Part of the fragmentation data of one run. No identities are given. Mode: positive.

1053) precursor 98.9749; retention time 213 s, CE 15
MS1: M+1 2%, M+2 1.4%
m/z	Height
51.7108	100.0
58.8779	36.1
78.4718	24.7

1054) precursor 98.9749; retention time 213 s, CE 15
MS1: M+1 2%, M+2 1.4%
m/z	Height
80.5381	100.0

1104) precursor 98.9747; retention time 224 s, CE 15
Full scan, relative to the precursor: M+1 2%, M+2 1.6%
m/z	Height
53.4744	100.0

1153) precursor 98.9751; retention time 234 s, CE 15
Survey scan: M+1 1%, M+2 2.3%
m/z	Height
63.7179	100.0

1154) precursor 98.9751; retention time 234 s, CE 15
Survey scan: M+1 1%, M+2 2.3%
m/z	Height
95.6099	100.0

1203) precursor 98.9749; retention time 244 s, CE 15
m/z	Height
69.4301	100.0

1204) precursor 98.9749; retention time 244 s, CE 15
m/z	Height
83.2756	100.0
88.5844	66.6

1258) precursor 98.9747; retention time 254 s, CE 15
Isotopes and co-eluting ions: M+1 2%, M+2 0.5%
m/z	Height
58.2866	27.1
60.0910	64.4
62.8271	81.3
66.4703	35.6
86.1453	100.0
91.4326	25.4

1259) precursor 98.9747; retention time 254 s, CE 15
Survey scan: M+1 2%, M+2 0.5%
m/z	Height
85.2031	100.0

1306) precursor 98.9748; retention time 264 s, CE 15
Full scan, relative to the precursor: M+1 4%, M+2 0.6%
m/z	Height
63.2887	40.4
65.4790	100.0
93.7780	40.4
97.1974	55.3

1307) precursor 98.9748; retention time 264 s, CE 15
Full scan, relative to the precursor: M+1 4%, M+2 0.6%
m/z	Height
92.3362	79.4
92.3657	100.0

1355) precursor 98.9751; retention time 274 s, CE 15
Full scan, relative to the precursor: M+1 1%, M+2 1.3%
m/z	Height
52.0837	100.0

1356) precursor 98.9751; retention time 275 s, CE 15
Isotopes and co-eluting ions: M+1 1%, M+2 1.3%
m/z	Height
69.2182	100.0
83.1632	50.0

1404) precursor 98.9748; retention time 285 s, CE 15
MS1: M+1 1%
m/z	Height
80.2784	100.0

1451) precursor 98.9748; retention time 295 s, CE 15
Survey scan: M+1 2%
m/z	Height
57.0757	13.4
65.8431	30.1
78.6416	12.9
79.5878	8.1
85.0453	9.4
88.4816	13.9
95.6346	100.0

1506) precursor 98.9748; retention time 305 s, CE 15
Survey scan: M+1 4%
m/z	Height
57.0922	67.4
60.2747	81.8
86.7013	42.8
93.0992	100.0

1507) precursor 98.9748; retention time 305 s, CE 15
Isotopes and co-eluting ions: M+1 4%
m/z	Height
75.4322	66.7
96.1793	100.0

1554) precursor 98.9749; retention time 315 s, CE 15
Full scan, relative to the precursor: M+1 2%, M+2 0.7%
m/z	Height
57.8677	53.2
60.7429	100.0
61.7139	34.9
75.5841	32.6
82.5753	41.9
92.1422	51.2
95.3589	34.9
95.3691	39.5

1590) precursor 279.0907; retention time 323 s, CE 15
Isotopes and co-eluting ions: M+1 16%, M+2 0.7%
m/z	Height
100.9843	29.3
155.0781	5.2
167.9468	11.1
173.0495	22.1
186.0058	9.2
201.0384	27.8
201.0466	100.0
202.0495	21.6
203.0538	10.0
206.1645	6.8
232.1803	12.2
240.9841	8.3
263.2333	7.4
279.0881	64.2

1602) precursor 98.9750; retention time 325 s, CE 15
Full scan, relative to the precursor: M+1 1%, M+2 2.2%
m/z	Height
56.3597	100.0
56.7806	28.2
59.4170	50.1
94.3624	31.3

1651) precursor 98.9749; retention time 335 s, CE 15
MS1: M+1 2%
m/z	Height
55.3720	19.5
58.3231	22.1
63.2069	100.0
74.5683	24.7
75.9656	53.3
81.2215	45.2
84.1612	53.3
84.6601	22.1
86.5063	84.4
96.4899	46.8

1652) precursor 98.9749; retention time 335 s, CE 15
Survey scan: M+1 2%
m/z	Height
64.2496	46.8
67.2489	100.0
97.4735	57.1

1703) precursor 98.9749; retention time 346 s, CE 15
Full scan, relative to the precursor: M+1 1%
m/z	Height
51.9132	100.0
59.1035	77.4
64.1504	22.6
82.6221	54.8
83.1115	82.3
95.5230	59.7

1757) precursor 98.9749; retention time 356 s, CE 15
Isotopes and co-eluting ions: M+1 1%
m/z	Height
50.2453	14.6
55.3218	16.7
59.6823	16.7
61.6867	92.7
61.7721	22.9
63.9247	100.0
73.4326	27.1

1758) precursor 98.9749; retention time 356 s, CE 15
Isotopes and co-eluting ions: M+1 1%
m/z	Height
80.5513	100.0

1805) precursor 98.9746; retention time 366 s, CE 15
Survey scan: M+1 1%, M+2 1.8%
m/z	Height
61.0380	44.8
80.0276	29.9
80.6549	89.6
87.8933	25.4
96.4230	100.0

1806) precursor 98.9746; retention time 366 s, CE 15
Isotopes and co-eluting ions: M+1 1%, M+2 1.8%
m/z	Height
78.9460	100.0

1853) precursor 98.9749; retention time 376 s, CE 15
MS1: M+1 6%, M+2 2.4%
m/z	Height
56.0228	100.0
67.8818	95.2
73.7260	33.3
83.7683	45.2
90.8158	97.6
92.7408	40.5

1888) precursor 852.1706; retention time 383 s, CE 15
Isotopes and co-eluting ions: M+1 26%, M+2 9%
m/z	Height
87.8916	5.3
99.0555	6.9
136.0609	18.6
159.0591	5.8
184.0960	5.5
259.9284	5.6
261.1238	8.6
345.1815	100.0
346.1848	30.6
410.0183	8.9
428.0301	23.5
499.9269	7.6
570.4816	8.3
852.1692	54.1

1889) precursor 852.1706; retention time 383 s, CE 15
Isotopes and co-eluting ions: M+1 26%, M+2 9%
m/z	Height
136.0611	14.5
145.0703	5.7
159.0545	4.4
184.0938	14.1
243.1119	7.2
261.1272	10.0
345.1822	100.0
346.1847	21.3
347.1841	9.1
365.7670	5.5
428.0365	30.7
451.3977	5.1
797.5339	5.7
852.1780	32.7

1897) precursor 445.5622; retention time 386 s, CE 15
m/z	Height
119.0336	16.1
136.0615	100.0
136.9285	44.6
215.0021	20.8
216.8946	37.7
220.9811	12.1
220.9900	13.4
251.9911	9.3
312.0480	11.7
330.0602	11.9
345.1819	10.2
379.0275	13.4
379.0427	15.5
380.0698	14.2

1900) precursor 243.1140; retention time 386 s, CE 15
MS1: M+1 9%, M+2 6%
m/z	Height
95.0696	35.2
96.4936	40.5
129.7941	100.0
172.0740	24.0
238.5814	54.4

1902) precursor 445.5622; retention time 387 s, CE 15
m/z	Height
97.0295	15.1
118.9209	10.2
136.0609	100.0
136.9304	38.4
198.8842	8.1
216.8934	13.0
220.9851	18.6
220.9920	10.0
255.1092	20.3
289.0524	6.0
312.0443	8.5
345.1873	8.3
379.0345	32.9
397.0501	11.2

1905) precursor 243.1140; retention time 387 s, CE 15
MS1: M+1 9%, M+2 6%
m/z	Height
132.0471	45.4
145.0663	100.0
226.1576	87.5

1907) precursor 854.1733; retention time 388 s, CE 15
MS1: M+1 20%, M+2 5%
m/z	Height
136.0608	16.7
159.0577	6.8
243.1141	7.0
261.1250	10.6
262.1270	5.1
263.1205	5.9
345.1813	88.9
346.1847	100.0
347.1793	46.0
348.1836	7.7
428.0323	24.6
429.0357	11.5
852.1696	11.5
854.1734	35.4

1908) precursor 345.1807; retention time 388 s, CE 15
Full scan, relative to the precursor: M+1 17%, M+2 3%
m/z	Height
67.0541	6.9
88.0225	9.1
99.0541	33.9
113.0587	12.8
125.0671	8.9
132.0472	19.9
142.0842	19.2
142.0877	14.2
159.0579	20.1
184.0970	7.6
261.1244	100.0
262.1286	13.1
345.1776	91.0
345.1848	78.6

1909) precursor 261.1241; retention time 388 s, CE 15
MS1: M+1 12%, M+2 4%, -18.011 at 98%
m/z	Height
72.0438	29.8
80.0557	30.8
99.0551	31.0
114.0368	65.5
130.0870	26.2
132.0451	57.1
138.0527	38.1
141.0479	42.8
141.0647	47.6
142.0859	39.6
212.8654	67.9
214.9635	100.0
248.2997	17.9
261.1238	38.3

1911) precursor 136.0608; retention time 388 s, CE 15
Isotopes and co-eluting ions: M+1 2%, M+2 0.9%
m/z	Height
108.8903	100.0

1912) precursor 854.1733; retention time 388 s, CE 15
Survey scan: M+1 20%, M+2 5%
m/z	Height
136.0606	17.1
159.0580	12.3
243.1130	6.3
244.1167	5.8
261.1249	14.8
262.1285	8.9
345.1809	97.2
346.1843	100.0
347.1799	48.3
348.1788	4.7
428.0327	29.2
429.0347	17.7
430.0363	5.4
854.1722	38.7

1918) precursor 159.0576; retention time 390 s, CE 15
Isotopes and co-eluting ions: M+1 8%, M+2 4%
m/z	Height
64.9889	51.9
104.0342	51.9
106.8946	100.0
123.8455	90.4
127.8937	75.0
127.9234	55.8
130.8298	69.2
133.0049	90.4
135.0375	61.5
135.9431	69.2
136.0532	65.4
137.9046	57.7
145.0413	82.7
150.0668	90.4

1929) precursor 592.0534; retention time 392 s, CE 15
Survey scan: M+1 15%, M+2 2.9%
m/z	Height
124.1132	17.9
136.0598	100.0
137.9621	13.1
267.7124	15.9
330.0568	14.3
364.2556	18.5
409.9586	21.1
410.0271	41.3
443.7731	13.1
461.4664	14.3
478.9447	13.7
482.9877	13.9
491.0155	16.9
592.0609	18.1

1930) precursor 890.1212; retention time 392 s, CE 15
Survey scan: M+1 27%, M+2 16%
m/z	Height
136.0593	11.7
345.1831	53.0
346.1889	13.4
350.0016	10.7
429.8336	10.1
463.0991	34.9
481.1034	48.7
483.1037	11.2
561.0604	13.6
590.0723	9.5
605.3760	8.8
669.9861	9.3
792.1414	13.6
890.1198	100.0

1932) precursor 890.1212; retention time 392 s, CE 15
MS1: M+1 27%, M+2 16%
m/z	Height
261.1266	14.1
330.0562	32.9
345.1813	46.7
347.1760	16.5
397.0428	14.8
463.1009	52.9
481.1057	46.8
481.1147	14.6
482.1142	22.1
657.0921	17.4
719.0353	25.1
722.5748	14.1
792.1434	16.0
890.1262	100.0

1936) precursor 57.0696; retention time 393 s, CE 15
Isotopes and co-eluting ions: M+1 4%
m/z	Height
56.4333	100.0

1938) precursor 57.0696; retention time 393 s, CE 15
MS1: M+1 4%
m/z	Height
53.3292	100.0

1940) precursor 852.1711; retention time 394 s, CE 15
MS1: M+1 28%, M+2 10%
m/z	Height
99.0550	2.2
136.0610	9.2
159.0577	5.2
243.1142	5.0
261.1243	10.4
345.1808	100.0
346.1842	16.7
347.1793	4.9
410.0231	2.0
428.0320	19.6
429.0350	2.1
852.1710	39.8

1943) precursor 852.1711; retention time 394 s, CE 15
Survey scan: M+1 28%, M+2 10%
m/z	Height
136.0609	7.8
159.0578	5.1
243.1140	5.2
261.1246	9.3
345.1809	100.0
346.1843	16.4
347.1803	5.2
410.0219	2.2
428.0317	18.3
429.0345	2.1
852.1711	38.9

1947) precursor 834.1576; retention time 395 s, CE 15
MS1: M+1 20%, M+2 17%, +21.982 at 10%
m/z	Height
159.0572	9.0
231.1675	7.9
243.1103	9.9
243.1151	10.0
261.1281	8.9
345.1797	100.0
346.1873	17.1
379.6653	7.7
410.0201	26.9
618.1079	7.2
655.0908	9.1
824.4269	8.0
827.0871	7.2
834.1596	36.7

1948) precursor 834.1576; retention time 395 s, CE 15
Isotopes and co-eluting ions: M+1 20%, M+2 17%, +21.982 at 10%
m/z	Height
136.0602	8.7
159.0571	12.0
218.9383	3.8
243.1146	5.7
261.1225	6.4
345.1809	100.0
346.1824	14.1
347.1845	4.9
410.0199	6.8
410.0292	5.2
603.7912	5.8
732.5322	4.3
732.6203	3.4
834.1606	13.3

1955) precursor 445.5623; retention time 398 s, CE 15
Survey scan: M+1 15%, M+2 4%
m/z	Height
118.9189	10.3
136.0612	100.0
136.9304	30.6
198.8844	10.4
216.8942	13.8
220.9866	40.8
221.9884	9.7
299.1722	10.5
312.0446	11.6
349.1487	8.7
361.0326	14.5
379.0315	11.2
379.0394	14.4
397.0449	9.3

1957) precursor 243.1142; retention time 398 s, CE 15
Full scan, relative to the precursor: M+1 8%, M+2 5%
m/z	Height
100.0070	65.4
161.0795	76.9
216.0877	100.0

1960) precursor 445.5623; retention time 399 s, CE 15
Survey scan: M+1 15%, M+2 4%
m/z	Height
136.0607	100.0
136.9304	41.0
137.0639	13.5
216.8936	16.1
220.9874	39.8
255.1115	27.1
256.1143	16.9
258.9622	11.8
312.9149	12.8
330.0567	11.0
349.1487	17.7
379.0375	11.7
397.0471	14.2
410.0280	13.0

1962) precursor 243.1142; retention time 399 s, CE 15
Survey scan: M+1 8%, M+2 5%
m/z	Height
99.0533	75.0
110.0788	100.0
224.0916	85.0

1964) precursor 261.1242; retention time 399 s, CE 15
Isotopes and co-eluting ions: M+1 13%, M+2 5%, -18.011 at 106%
m/z	Height
59.9476	53.4
109.9247	46.6
110.0298	62.5
115.0121	64.8
145.0504	52.3
149.1044	46.6
164.8797	62.5
219.0746	73.9
228.2882	96.6
231.0858	81.8
231.1920	61.4
241.2556	53.4
248.9824	100.0
256.1576	86.4

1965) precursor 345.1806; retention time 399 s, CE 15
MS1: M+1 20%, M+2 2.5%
m/z	Height
91.0534	24.6
156.0997	24.0
158.0263	33.3
174.0734	51.2
175.9964	52.0
184.0954	58.9
194.8338	20.2
261.1254	100.0
297.0753	24.0
297.2773	38.0
304.7951	24.0
318.9013	37.2
345.1776	67.9
345.1856	35.8

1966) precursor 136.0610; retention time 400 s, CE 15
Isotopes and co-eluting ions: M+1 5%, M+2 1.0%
m/z	Height
98.9746	23.9
136.0629	100.0

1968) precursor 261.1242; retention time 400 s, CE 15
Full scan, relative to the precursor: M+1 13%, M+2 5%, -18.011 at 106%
m/z	Height
98.9846	100.0
141.0666	19.5
163.0861	19.5
236.9362	46.8
261.1221	33.8

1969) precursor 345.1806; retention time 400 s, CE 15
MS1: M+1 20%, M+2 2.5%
m/z	Height
57.0708	73.9
85.0650	20.3
99.0529	45.0
112.0996	50.3
113.0593	52.4
124.0767	21.3
159.0570	54.6
175.0512	16.1
230.1167	23.5
261.1241	60.8
317.3814	21.4
330.8605	45.0
345.1794	100.0
345.1855	85.4

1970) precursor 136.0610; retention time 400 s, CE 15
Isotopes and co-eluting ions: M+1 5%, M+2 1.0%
m/z	Height
136.0604	100.0

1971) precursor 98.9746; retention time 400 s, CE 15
m/z	Height
73.9297	75.2
78.8906	100.0

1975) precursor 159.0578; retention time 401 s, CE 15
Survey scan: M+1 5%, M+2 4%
m/z	Height
159.0984	100.0

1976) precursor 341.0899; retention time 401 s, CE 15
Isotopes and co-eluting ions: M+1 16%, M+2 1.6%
m/z	Height
79.0421	27.5
157.1090	48.8
184.0948	27.5
227.9265	100.0
247.9391	35.0
261.1228	60.0
311.9358	23.8
315.1670	27.5

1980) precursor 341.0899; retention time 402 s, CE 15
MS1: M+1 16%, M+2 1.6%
m/z	Height
102.0337	53.2
104.0164	24.8
124.0742	26.6
142.0868	100.0
158.0253	26.6
188.7912	49.4
192.0453	20.3
237.0779	40.5
263.0774	27.9
288.1873	30.4
324.1561	22.8

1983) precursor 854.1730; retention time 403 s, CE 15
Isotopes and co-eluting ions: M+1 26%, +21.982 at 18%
m/z	Height
136.0622	15.4
159.0577	11.5
243.1152	8.7
261.1231	11.7
262.1267	4.5
345.1805	85.0
346.1844	100.0
347.1794	47.9
410.0186	5.0
428.0312	22.3
429.0314	9.4
430.0345	4.1
852.1694	14.6
854.1714	30.4

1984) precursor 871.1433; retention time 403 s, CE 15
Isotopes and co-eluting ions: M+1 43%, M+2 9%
m/z	Height
205.0202	9.7
243.1144	6.8
261.1251	21.1
265.0960	25.8
312.0478	10.5
330.0563	24.4
334.0273	17.8
345.1813	100.0
346.1848	14.6
367.1602	7.2
447.1224	18.1
447.1305	31.5
450.0172	9.1
465.1399	38.7

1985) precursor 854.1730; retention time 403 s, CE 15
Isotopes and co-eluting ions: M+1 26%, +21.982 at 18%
m/z	Height
136.0612	19.8
137.0631	4.3
159.0574	8.8
243.1162	4.7
261.1248	11.1
262.1281	6.3
345.1807	93.6
346.1839	100.0
347.1720	9.6
347.1814	45.8
348.1830	7.9
428.0319	28.3
429.0329	13.1
854.1754	18.2

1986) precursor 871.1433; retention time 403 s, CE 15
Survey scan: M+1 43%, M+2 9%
m/z	Height
159.0577	7.5
255.1115	24.8
261.1236	20.1
265.0968	32.8
312.0456	9.6
330.0558	42.1
334.0257	19.2
345.1806	100.0
346.1849	13.6
447.1286	57.6
450.0096	10.4
450.0231	8.5
465.1377	40.4
852.1784	7.7

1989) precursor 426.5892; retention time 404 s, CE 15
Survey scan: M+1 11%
m/z	Height
72.0437	6.3
88.0210	3.7
114.0361	5.0
119.0334	4.0
132.0480	6.2
136.0611	100.0
142.0870	6.5
159.0570	7.8
184.0958	3.6
243.1135	7.1
261.1245	93.3
262.1266	15.6
263.1174	3.9
345.1785	3.7

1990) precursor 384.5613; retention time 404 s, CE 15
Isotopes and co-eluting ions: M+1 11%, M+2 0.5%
m/z	Height
88.0232	4.1
95.0504	5.4
114.0381	7.1
124.0756	7.5
136.0610	100.0
137.0677	4.6
141.0692	3.6
160.0660	3.4
167.8537	3.9
195.1205	5.2
239.9267	4.0
243.1101	6.9
261.1264	11.4
312.0501	13.2

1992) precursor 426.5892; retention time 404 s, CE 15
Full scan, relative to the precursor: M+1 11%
m/z	Height
72.0437	7.6
99.0543	6.9
119.0344	6.8
132.0471	12.4
136.0609	92.0
137.0634	7.1
142.0843	5.4
159.0575	9.0
184.0966	5.0
243.1125	5.8
261.1246	100.0
262.1273	11.9
312.0473	4.1
410.0245	4.3

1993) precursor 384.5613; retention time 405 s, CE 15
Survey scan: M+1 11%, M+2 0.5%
m/z	Height
72.0439	7.3
96.0525	3.0
99.0551	3.2
125.0680	3.0
132.0496	3.4
136.0614	100.0
142.0886	3.4
172.1366	4.1
216.1215	4.9
227.0851	4.9
261.1249	11.8
263.1163	4.3
269.1238	3.6
312.0448	4.0

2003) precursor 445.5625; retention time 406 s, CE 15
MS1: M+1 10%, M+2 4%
m/z	Height
136.0609	100.0
136.9300	27.2
138.0619	8.5
216.8962	30.9
220.9853	21.6
220.9920	15.1
238.9966	9.6
249.9565	10.3
266.9898	8.4
379.0399	32.7
381.0311	15.6
397.0515	17.3
405.4570	8.7
411.0171	10.4

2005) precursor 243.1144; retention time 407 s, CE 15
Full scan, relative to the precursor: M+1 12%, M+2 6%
m/z	Height
102.8559	95.5
140.0740	78.8
170.8572	100.0
170.8693	28.8
172.0764	37.9
176.0933	51.5
211.1811	36.4

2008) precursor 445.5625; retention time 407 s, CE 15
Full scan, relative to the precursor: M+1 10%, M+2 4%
m/z	Height
118.9378	16.8
125.9645	15.4
136.0588	100.0
136.9291	33.4
220.9850	74.5
227.0050	10.9
238.9966	18.9
254.8755	10.3
285.0026	14.5
288.9490	12.7
312.0471	31.3
371.0526	9.8
380.0373	12.3
436.1040	15.1

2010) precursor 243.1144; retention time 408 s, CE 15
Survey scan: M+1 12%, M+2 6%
m/z	Height
117.9763	65.2
198.0768	78.3
224.0667	100.0

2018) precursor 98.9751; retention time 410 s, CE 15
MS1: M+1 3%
m/z	Height
51.5794	27.6
56.4842	61.7
61.4700	35.0
63.5659	38.3
70.9443	29.2
74.4493	51.7
74.5172	86.7
74.9423	32.9
75.5066	100.0
76.1052	96.7
96.1501	61.7

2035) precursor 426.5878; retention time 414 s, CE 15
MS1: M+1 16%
m/z	Height
78.0486	6.7
83.0510	6.4
132.0464	10.7
136.0609	100.0
142.0883	7.0
159.0562	10.5
184.0935	6.0
238.8649	5.7
261.1201	29.0
261.1268	31.6
262.1288	8.9
263.1234	10.3
271.9158	5.6
345.1807	6.6

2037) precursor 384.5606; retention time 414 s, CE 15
m/z	Height
72.0457	15.1
94.0390	14.5
98.9854	31.7
127.1705	37.7
136.0584	28.8
136.0623	100.0
184.0980	8.1
261.1267	23.1
263.1211	8.1
303.1502	10.2
321.6656	9.7
330.0659	10.2
335.7023	16.7
375.7320	8.6

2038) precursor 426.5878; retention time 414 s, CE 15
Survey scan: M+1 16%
m/z	Height
72.0444	6.7
88.0216	3.1
98.0230	3.9
113.0556	4.0
132.0477	14.4
136.0606	100.0
137.0591	3.4
137.0648	6.2
159.0576	14.4
161.0532	3.9
261.1238	62.9
262.1236	6.2
262.1324	13.2
410.0232	7.5

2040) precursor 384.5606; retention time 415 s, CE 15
m/z	Height
88.0217	26.8
96.0798	13.9
101.0030	25.3
103.0802	9.3
109.0464	14.4
109.1244	7.7
133.0842	20.6
136.0608	100.0
136.1458	13.4
137.1510	12.9
172.1337	10.3
261.1234	26.8
312.0434	26.8
358.2438	10.3

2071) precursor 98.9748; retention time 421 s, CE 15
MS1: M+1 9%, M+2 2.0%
m/z	Height
51.1693	28.1
51.8123	68.6
52.8746	77.5
54.7999	39.3
57.8713	100.0
58.7774	24.7
61.3399	36.0
65.2718	78.7
67.1019	85.4
73.4437	27.0
83.2274	38.2
84.6689	56.2
86.6613	27.0
97.1135	36.0

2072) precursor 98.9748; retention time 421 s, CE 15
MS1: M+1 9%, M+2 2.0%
m/z	Height
55.9408	100.0
68.7670	63.2
83.1133	41.1
84.6343	23.7
96.9155	25.3

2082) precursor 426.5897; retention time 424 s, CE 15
m/z	Height
83.0656	12.7
89.0231	7.4
97.0296	20.3
109.0467	17.7
132.0457	12.7
136.0617	100.0
137.0636	12.0
175.0512	16.4
243.1188	9.4
261.1264	89.3
262.1284	22.9
263.1273	8.1
330.0552	16.0
393.0099	6.4

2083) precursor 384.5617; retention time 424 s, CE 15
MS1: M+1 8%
m/z	Height
91.0515	24.7
100.0599	36.6
136.0631	100.0
195.2340	37.5
210.0476	34.1
232.8727	29.8
246.0168	27.2
251.8769	17.0
261.1287	39.2
351.1506	18.7

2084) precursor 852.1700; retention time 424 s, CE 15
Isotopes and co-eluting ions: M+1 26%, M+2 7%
m/z	Height
130.0858	5.5
136.0605	9.2
146.0108	5.2
159.0595	11.5
243.1151	12.3
261.1244	14.3
284.7315	4.0
345.1810	100.0
346.1843	13.4
347.1731	5.3
347.1844	6.8
428.0309	9.3
852.1628	23.5
852.1799	14.7

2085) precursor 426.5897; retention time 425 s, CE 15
m/z	Height
119.0371	6.7
132.0504	6.6
136.0603	95.2
142.0860	21.2
159.0555	16.4
182.1514	4.7
201.0915	5.9
245.1124	5.5
261.1241	100.0
262.1274	22.6
263.1217	5.9
330.0555	9.1
341.0894	5.1
410.0240	4.8

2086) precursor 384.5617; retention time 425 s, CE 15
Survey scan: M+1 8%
m/z	Height
114.0379	17.5
136.0578	31.2
219.9278	47.5
251.1862	100.0
261.1212	51.3
312.0783	31.2

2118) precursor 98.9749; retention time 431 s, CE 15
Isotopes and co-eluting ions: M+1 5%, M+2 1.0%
m/z	Height
50.8364	25.7
51.1099	37.6
51.3238	100.0
53.8484	35.6
56.3843	19.3
58.5932	22.5
59.9327	18.8
75.6770	32.7
85.1540	40.6
85.7418	14.9
89.5633	77.2

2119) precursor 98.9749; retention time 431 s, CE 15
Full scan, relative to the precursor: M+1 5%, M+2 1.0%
m/z	Height
73.4525	100.0

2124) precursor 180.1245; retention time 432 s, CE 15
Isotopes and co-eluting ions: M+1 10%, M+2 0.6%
m/z	Height
64.1126	8.9
85.2692	7.4
98.9749	44.7
99.1783	6.8
135.0674	100.0
135.3348	9.8
155.0797	4.7
167.6613	6.2

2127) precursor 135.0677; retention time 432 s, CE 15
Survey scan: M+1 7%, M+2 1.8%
m/z	Height
64.0172	50.0
104.9335	64.7
113.8615	100.0
123.9830	41.2
129.1597	58.8

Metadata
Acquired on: Waters SYNAPT G2-S
